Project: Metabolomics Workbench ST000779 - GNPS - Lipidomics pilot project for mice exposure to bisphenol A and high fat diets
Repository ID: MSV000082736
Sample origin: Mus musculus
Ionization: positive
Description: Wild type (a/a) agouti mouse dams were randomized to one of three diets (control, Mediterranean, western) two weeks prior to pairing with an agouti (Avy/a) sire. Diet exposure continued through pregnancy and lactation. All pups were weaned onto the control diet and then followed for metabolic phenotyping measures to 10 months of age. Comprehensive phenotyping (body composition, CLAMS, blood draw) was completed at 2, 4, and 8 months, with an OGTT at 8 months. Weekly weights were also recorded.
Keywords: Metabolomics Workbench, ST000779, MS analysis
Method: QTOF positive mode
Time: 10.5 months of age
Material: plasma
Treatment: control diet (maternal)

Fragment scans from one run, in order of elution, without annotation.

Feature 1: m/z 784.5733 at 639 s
147.118 / 3; 161.133 / 4; 175.148 / 3; 184.073 / 3; 215.180 / 2; 243.209 / 3; 287.274 / 3; 369.353 / 100; 716.635 / 13; 784.582 / 12

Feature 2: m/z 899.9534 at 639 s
601.518 / 7; 603.531 / 16; 605.554 / 3; 629.548 / 2; 867.779 / 5; 885.789 / 100

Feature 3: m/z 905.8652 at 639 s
601.515 / 5; 602.520 / 13; 603.528 / 35; 604.535 / 66; 605.540 / 100; 606.544 / 83; 607.555 / 20; 608.558 / 15; 631.557 / 6; 632.559 / 5; 885.791 / 21; 888.799 / 15; 899.780 / 9; 902.957 / 5

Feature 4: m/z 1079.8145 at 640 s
195.036 / 13; 984.808 / 100; 1079.817 / 10

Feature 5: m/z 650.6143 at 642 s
361.310 / 13; 362.315 / 13; 369.353 / 65; 370.355 / 17; 373.311 / 6; 374.315 / 8; 601.517 / 6; 603.533 / 42; 629.552 / 43; 631.563 / 100; 633.355 / 5; 633.573 / 25; 633.623 / 8; 640.597 / 11

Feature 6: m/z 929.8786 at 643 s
578.522 / 26; 600.506 / 29; 602.522 / 30; 603.535 / 25; 604.538 / 44; 606.554 / 34; 628.538 / 33; 629.550 / 52; 630.554 / 100; 631.566 / 37; 632.569 / 72; 656.570 / 30; 911.802 / 36; 912.810 / 75

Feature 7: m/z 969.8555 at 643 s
578.516 / 24; 600.505 / 24; 602.523 / 26; 604.538 / 36; 606.555 / 29; 628.540 / 28; 629.550 / 44; 630.553 / 87; 631.562 / 31; 632.568 / 66; 656.565 / 25; 912.808 / 30; 929.837 / 100; 969.856 / 67

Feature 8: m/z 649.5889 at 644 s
175.149 / 5; 201.044 / 7; 215.179 / 4; 219.054 / 9; 243.212 / 4; 273.256 / 3; 301.291 / 4; 361.312 / 12; 369.356 / 14; 373.311 / 5; 383.368 / 94; 395.072 / 12; 395.362 / 25; 649.588 / 100

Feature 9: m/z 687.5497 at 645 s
293.249 / 2; 305.247 / 7; 361.308 / 4; 369.352 / 7; 371.369 / 4; 373.304 / 2; 383.366 / 18; 387.329 / 4; 395.078 / 4; 395.370 / 4; 617.184 / 4; 649.590 / 42; 675.605 / 100; 687.544 / 16

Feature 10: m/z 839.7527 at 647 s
184.074 / 2; 327.229 / 4; 537.525 / 7; 561.528 / 3; 723.606 / 100; 834.603 / 12; 834.803 / 3; 839.748 / 14

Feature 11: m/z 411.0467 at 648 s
217.018 / 100; 399.390 / 22; 411.047 / 17

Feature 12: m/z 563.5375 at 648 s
217.018 / 100; 399.391 / 13; 411.046 / 19; 563.537 / 8

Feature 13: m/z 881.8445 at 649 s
551.502 / 29; 577.520 / 3; 578.522 / 12; 579.533 / 100; 580.531 / 24; 581.541 / 15; 582.544 / 9; 605.552 / 3; 606.554 / 9; 607.559 / 21; 608.561 / 20; 735.605 / 10; 852.802 / 65

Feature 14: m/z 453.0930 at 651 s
217.017 / 35; 259.065 / 100; 453.095 / 13

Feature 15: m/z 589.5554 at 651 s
201.045 / 4; 217.018 / 37; 259.065 / 100; 395.073 / 15; 453.095 / 20; 589.555 / 66

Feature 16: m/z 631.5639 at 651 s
217.016 / 2; 265.253 / 1; 411.049 / 1; 603.535 / 16; 605.550 / 50; 631.566 / 100

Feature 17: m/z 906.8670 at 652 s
579.535 / 11; 601.516 / 13; 603.535 / 2; 604.538 / 8; 605.544 / 12; 606.553 / 12; 607.558 / 13; 608.571 / 2; 632.567 / 2; 633.573 / 3; 871.774 / 100

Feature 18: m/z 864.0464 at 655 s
305.246 / 8; 369.353 / 2; 563.539 / 14; 564.543 / 27; 565.556 / 6; 566.559 / 10; 576.506 / 2; 589.557 / 4; 590.559 / 10; 604.536 / 3; 673.590 / 100; 846.799 / 5

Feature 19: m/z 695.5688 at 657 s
161.132 / 1; 327.230 / 4; 369.353 / 18; 370.357 / 3; 397.384 / 9; 398.387 / 13; 580.540 / 8; 649.581 / 3; 674.596 / 21; 690.591 / 8; 693.381 / 1; 695.575 / 100

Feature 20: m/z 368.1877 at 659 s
149.024 / 80; 187.144 / 30; 199.968 / 34; 205.086 / 34; 217.191 / 39; 226.981 / 33; 229.195 / 52; 273.153 / 26; 273.163 / 26; 273.263 / 60; 307.979 / 33; 313.153 / 33; 313.269 / 28; 313.293 / 100

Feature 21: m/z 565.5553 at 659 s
57.073 / 1; 71.087 / 2; 176.151 / 1; 184.854 / 2; 195.036 / 19; 268.949 / 3; 310.998 / 3; 329.008 / 7; 353.046 / 2; 371.054 / 38; 371.327 / 1; 371.359 / 42; 563.784 / 1; 565.556 / 100

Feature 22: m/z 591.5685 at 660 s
57.073 / 1; 71.087 / 1; 85.102 / 1; 195.036 / 3; 310.998 / 1; 329.007 / 2; 371.055 / 12; 371.360 / 7; 565.557 / 42; 589.708 / 1; 591.571 / 100

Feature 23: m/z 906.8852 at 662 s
577.519 / 34; 579.534 / 6; 605.550 / 100; 607.566 / 73; 633.582 / 38; 893.795 / 46; 903.976 / 2

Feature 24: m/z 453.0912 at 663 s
217.018 / 38; 259.065 / 100; 453.092 / 19

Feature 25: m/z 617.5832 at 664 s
57.073 / 1; 71.088 / 1; 217.018 / 13; 259.065 / 29; 393.037 / 17; 415.211 / 1; 423.174 / 1; 453.094 / 10; 558.168 / 3; 608.570 / 6; 609.053 / 2; 615.647 / 1; 615.659 / 1; 617.589 / 100

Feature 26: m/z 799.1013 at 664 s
217.018 / 51; 259.065 / 8; 393.038 / 7; 411.047 / 100; 453.088 / 2; 558.162 / 3; 587.060 / 5; 605.076 / 33; 617.179 / 14; 617.587 / 63; 781.090 / 2; 799.106 / 14

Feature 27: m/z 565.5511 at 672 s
195.036 / 36; 237.084 / 12; 268.950 / 3; 310.998 / 5; 329.008 / 12; 353.044 / 3; 371.055 / 79; 565.556 / 100

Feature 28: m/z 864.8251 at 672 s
195.037 / 6; 329.009 / 5; 371.055 / 26; 563.541 / 4; 565.555 / 100; 577.520 / 12; 591.571 / 55; 593.589 / 7; 619.605 / 4; 671.017 / 2; 847.813 / 11; 864.826 / 67

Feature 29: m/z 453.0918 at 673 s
161.133 / 3; 217.018 / 32; 259.065 / 100; 397.383 / 75; 453.093 / 23

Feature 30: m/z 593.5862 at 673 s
57.075 / 1; 71.088 / 1; 85.103 / 1; 195.038 / 1; 217.017 / 10; 259.066 / 33; 397.384 / 13; 453.094 / 8; 591.714 / 1; 593.586 / 100

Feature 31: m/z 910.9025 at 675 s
607.566 / 27; 608.570 / 93; 609.573 / 100; 895.810 / 41

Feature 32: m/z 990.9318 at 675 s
601.520 / 10; 603.027 / 5; 617.587 / 27; 619.602 / 45; 643.604 / 5; 797.060 / 6; 899.843 / 8; 910.874 / 2; 916.841 / 100; 973.080 / 2; 990.938 / 29

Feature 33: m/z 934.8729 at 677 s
577.518 / 9; 605.551 / 6; 607.568 / 3; 629.548 / 3; 633.582 / 6; 635.597 / 13; 661.612 / 10; 913.822 / 100; 934.882 / 61

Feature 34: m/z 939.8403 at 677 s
577.519 / 7; 605.553 / 4; 633.579 / 5; 635.600 / 10; 661.612 / 8; 663.629 / 1; 913.818 / 18; 934.790 / 3; 934.878 / 42; 939.836 / 100

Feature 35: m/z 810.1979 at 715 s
184.073 / 2; 557.163 / 2; 616.177 / 100; 810.207 / 100

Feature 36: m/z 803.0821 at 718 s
217.018 / 3; 393.037 / 100; 609.047 / 40; 803.073 / 41

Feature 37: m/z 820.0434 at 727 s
217.017 / 2; 393.036 / 22; 394.040 / 20; 448.991 / 2; 449.994 / 2; 604.037 / 3; 608.033 / 2; 625.997 / 2; 626.040 / 4; 759.822 / 2; 759.959 / 1; 761.582 / 1; 802.069 / 4; 820.043 / 100

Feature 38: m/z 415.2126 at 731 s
195.036 / 8; 217.018 / 9; 221.089 / 24; 221.126 / 6; 269.004 / 4; 303.083 / 4; 311.013 / 4; 355.006 / 7; 355.069 / 9; 355.108 / 6; 373.016 / 3; 397.051 / 3; 397.931 / 6; 415.211 / 100

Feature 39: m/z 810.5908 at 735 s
184.073 / 14; 557.164 / 2; 616.176 / 54; 751.521 / 1; 810.600 / 100

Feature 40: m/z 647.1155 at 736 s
217.018 / 46; 259.065 / 93; 411.047 / 20; 429.039 / 3; 452.983 / 9; 453.094 / 100; 471.088 / 2; 587.053 / 3; 628.993 / 7; 647.118 / 16

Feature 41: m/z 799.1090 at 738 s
217.018 / 55; 393.037 / 3; 411.048 / 100; 453.094 / 2; 587.058 / 9; 605.076 / 36; 781.086 / 3; 799.103 / 18

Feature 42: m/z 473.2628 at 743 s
195.036 / 61; 237.083 / 100; 279.094 / 2; 473.266 / 4

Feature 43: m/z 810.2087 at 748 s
184.073 / 3; 557.164 / 2; 616.176 / 100; 810.206 / 100

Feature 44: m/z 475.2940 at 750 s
195.036 / 12; 217.018 / 8; 237.084 / 12; 238.086 / 11; 239.000 / 100; 239.089 / 9; 251.047 / 21; 259.064 / 28; 307.110 / 25; 363.173 / 47; 393.038 / 29; 419.234 / 28; 441.987 / 8; 475.297 / 61

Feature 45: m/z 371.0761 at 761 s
116.968 / 13; 184.855 / 5; 195.036 / 100; 268.950 / 10; 295.002 / 3; 310.997 / 14; 329.008 / 31; 353.044 / 7

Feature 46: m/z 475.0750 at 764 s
195.037 / 10; 217.018 / 10; 239.000 / 100; 239.090 / 7; 259.066 / 28; 307.110 / 6; 357.898 / 6; 363.172 / 17; 393.037 / 36; 414.958 / 10; 419.233 / 10; 432.960 / 5; 441.989 / 9; 475.078 / 33

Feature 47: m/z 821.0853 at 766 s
217.018 / 10; 239.000 / 59; 393.036 / 85; 411.046 / 2; 433.028 / 95; 570.991 / 3; 609.047 / 100; 613.034 / 2; 627.056 / 66; 734.994 / 3; 803.070 / 73; 821.077 / 70

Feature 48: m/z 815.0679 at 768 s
427.012 / 27; 445.022 / 34; 603.030 / 100; 621.040 / 99; 797.059 / 77; 815.069 / 60

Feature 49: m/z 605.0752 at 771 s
217.018 / 100; 411.047 / 92; 587.055 / 4; 605.071 / 10

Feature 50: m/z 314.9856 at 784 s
146.873 / 30; 148.889 / 28; 195.036 / 11; 212.977 / 16; 232.981 / 10; 242.190 / 27; 250.993 / 32; 254.986 / 10; 255.004 / 13; 256.128 / 12; 269.003 / 73; 274.967 / 27; 287.015 / 16; 314.986 / 100

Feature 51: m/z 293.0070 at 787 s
146.873 / 80; 148.889 / 56; 166.899 / 9; 232.983 / 30; 250.994 / 52; 269.004 / 100; 283.023 / 2; 287.014 / 19; 293.003 / 10

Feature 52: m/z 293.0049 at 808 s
146.873 / 100; 148.888 / 65; 164.881 / 5; 166.899 / 9; 193.022 / 3; 232.983 / 39; 237.113 / 5; 250.993 / 68; 269.004 / 98; 274.975 / 4; 283.022 / 5; 287.014 / 10; 287.024 / 5; 293.002 / 15

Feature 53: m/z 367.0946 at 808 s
59.063 / 99; 146.873 / 19; 148.890 / 10; 195.035 / 7; 250.996 / 18; 269.005 / 100; 287.016 / 17; 293.005 / 7; 293.097 / 12; 293.199 / 9; 309.040 / 87; 311.014 / 25; 340.085 / 11; 367.092 / 53

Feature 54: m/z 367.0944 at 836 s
59.063 / 86; 224.101 / 2; 282.875 / 2; 284.185 / 2; 309.041 / 100; 325.187 / 4; 340.080 / 11; 367.094 / 40

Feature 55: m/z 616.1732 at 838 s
195.035 / 7; 268.951 / 1; 310.997 / 3; 329.007 / 6; 353.043 / 1; 371.053 / 39; 498.147 / 2; 557.160 / 14; 565.080 / 3; 614.228 / 1; 616.177 / 100
